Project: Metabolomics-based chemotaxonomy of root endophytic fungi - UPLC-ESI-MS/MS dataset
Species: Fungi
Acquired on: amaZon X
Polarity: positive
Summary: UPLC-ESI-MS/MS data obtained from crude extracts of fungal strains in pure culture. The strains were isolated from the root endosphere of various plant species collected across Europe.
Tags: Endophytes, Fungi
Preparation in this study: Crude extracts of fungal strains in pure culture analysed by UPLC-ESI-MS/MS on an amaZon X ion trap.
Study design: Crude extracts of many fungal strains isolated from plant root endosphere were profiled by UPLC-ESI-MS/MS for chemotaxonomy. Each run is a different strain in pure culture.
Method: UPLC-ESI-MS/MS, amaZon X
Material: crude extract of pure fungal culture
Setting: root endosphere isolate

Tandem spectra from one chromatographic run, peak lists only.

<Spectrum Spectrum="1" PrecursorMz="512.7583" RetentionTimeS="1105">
<mass>455.240 471.660 486.874 488.539 490.942 491.297 491.781 492.180 493.007 493.454 494.714 495.696 498.505 503.733 504.477 505.038 505.448 506.187</mass>
<height>999 481 604 574 832 529 819 503 445 846 630 547 554 543 440 521 672 543</height>
</Spectrum>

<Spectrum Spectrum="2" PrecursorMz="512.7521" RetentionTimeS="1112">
<mass>473.249 473.546 475.201 477.870 485.796 486.354 487.026 487.490 489.675 491.021 491.343 491.653 492.173 493.194 494.804 495.031 495.514 503.945</mass>
<height>714 583 639 587 999 637 598 577 619 875 737 531 662 646 668 647 578 663</height>
</Spectrum>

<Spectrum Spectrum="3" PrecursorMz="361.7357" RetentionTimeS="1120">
<mass>171.992 199.977 217.916 260.935 261.937 282.210 287.001 287.849 289.910 297.959 313.288 316.032 317.909 334.830 342.263 343.006 343.953 350.834</mass>
<height>577 999 230 218 682 258 489 443 790 180 192 240 340 262 201 409 448 192</height>
</Spectrum>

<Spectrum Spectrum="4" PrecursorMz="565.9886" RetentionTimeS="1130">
<mass>359.783 463.678 486.071 492.690 493.802 505.123 510.243 518.834 520.741 521.444 540.422 541.239 541.593 542.032 542.679 543.027 544.650 546.699</mass>
<height>694 540 999 528 597 499 516 478 587 738 631 727 833 697 813 540 829 741</height>
</Spectrum>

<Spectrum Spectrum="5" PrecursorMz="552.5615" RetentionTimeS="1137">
<mass>361.863 362.859 471.653 475.677 490.577 490.826 491.243 491.500 491.987 492.458 493.033 493.493 494.527 495.132 523.066 523.357 523.783 524.116</mass>
<height>999 136 95 69 101 96 89 82 138 148 128 82 110 99 73 81 148 94</height>
</Spectrum>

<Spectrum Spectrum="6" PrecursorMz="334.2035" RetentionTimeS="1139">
<mass>237.999 253.022 259.866 270.898 272.260 286.029 286.924 287.963 289.133 292.940 293.897 295.366 303.934 304.906 306.826 309.015 309.824 314.137</mass>
<height>609 335 466 368 308 418 427 413 365 380 461 334 402 336 999 353 523 501</height>
</Spectrum>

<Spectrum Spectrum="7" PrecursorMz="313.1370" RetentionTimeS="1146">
<mass>103.053 123.146 151.116 164.115 165.085 168.084 219.178 227.116 228.241 231.178 239.053 254.116 255.209 267.173 285.179 295.215 296.205 300.209</mass>
<height>226 250 286 345 465 225 479 318 240 288 408 230 362 395 248 518 999 210</height>
</Spectrum>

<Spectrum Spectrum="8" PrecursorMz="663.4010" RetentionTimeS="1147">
<mass>474.335 493.116 495.114 499.084 551.228 551.515 551.728 552.232 553.303 565.616 606.741 606.966 607.302 607.741 608.276 624.834 655.334 659.584</mass>
<height>52 49 83 36 699 46 113 379 50 46 62 69 999 96 387 38 82 54</height>
</Spectrum>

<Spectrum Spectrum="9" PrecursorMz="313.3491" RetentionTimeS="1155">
<mass>104.136 151.076 157.084 159.038 213.147 227.058 227.212 243.178 253.084 254.053 257.257 267.209 277.084 278.083 285.123 286.307 294.178 295.335</mass>
<height>404 665 385 646 334 999 464 428 193 501 322 316 270 225 727 234 625 534</height>
</Spectrum>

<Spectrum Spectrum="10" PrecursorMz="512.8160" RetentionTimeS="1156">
<mass>474.434 474.836 484.524 485.223 486.526 487.255 487.925 491.776 492.684 494.372 494.731 495.315 496.044 496.462 498.565 502.272 504.850 506.665</mass>
<height>543 556 743 928 491 705 526 485 518 934 999 555 792 680 963 729 919 582</height>
</Spectrum>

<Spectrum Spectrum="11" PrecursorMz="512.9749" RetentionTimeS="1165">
<mass>473.719 474.098 486.055 487.674 491.122 492.174 492.494 493.157 493.597 495.022 495.839 497.203 499.131 501.223 504.061 504.459 505.245 507.090</mass>
<height>431 471 733 582 766 401 515 879 563 412 592 535 923 497 999 403 406 400</height>
</Spectrum>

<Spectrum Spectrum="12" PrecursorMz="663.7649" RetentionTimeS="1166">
<mass>495.096 495.307 496.058 512.408 551.253 551.520 552.277 563.583 564.584 607.297 607.960 608.221 609.225 621.428 644.585 662.243</mass>
<height>185 107 43 30 526 24 310 22 108 999 43 281 84 62 47 79</height>
</Spectrum>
